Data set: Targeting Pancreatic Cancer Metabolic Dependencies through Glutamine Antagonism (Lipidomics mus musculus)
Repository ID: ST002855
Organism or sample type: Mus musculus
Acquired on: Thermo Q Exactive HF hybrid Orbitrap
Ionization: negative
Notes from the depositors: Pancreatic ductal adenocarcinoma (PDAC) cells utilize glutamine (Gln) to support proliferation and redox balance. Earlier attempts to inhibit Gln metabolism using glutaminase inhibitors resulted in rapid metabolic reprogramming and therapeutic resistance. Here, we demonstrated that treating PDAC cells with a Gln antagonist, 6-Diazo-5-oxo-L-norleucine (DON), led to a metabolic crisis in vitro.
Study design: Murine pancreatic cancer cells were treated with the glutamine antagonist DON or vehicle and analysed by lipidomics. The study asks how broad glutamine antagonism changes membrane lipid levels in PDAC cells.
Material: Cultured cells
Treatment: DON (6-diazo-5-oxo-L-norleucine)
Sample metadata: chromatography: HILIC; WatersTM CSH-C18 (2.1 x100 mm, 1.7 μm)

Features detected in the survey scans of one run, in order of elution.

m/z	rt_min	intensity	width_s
479.483	16.97	3.5e4	9
863.693	16.97	2.3e4	5
675.630	16.97	1.8e4	10
971.645	16.97	1.8e4	86
937.704	16.97	1.5e4	107
724.683	16.97	1.3e4	6
896.657	16.97	8.9e3	98
430.969	16.97	5.6e3	56
797.700	16.97	5.5e3	5
727.658	16.99	1.8e4	10
869.634	16.99	7.6e3	114
919.602	16.99	6.2e3	81
494.222	16.99	5.9e3	26
744.665	16.99	5.5e3	5
801.695	17.01	1.8e4	9
771.684	17.01	1.6e4	10
798.721	17.01	9.7e3	9
768.710	17.01	8.9e3	10
712.639	17.03	5.4e4	5
722.668	17.03	3.0e4	5
929.598	17.03	1.0e4	78
774.676	17.03	1.0e4	9
463.310	17.03	7.6e3	47
852.607	17.05	1.5e4	91
938.705	17.05	7.3e3	88
379.252	17.05	6.7e3	76
945.628	17.05	5.4e3	21
808.600	17.08	6.1e3	41
358.287	17.08	6.0e3	25
936.701	17.10	2.1e4	163
371.066	17.10	1.4e4	98
1616.389	17.10	7.8e3	5
420.117	17.10	5.8e3	30
920.605	17.10	5.2e3	14
717.572	17.12	2.4e4	48
972.647	17.12	1.1e4	93
838.563	17.12	5.5e3	16
1430.013	17.14	3.1e4	7
1456.028	17.14	2.3e4	7
792.611	17.14	5.6e3	18
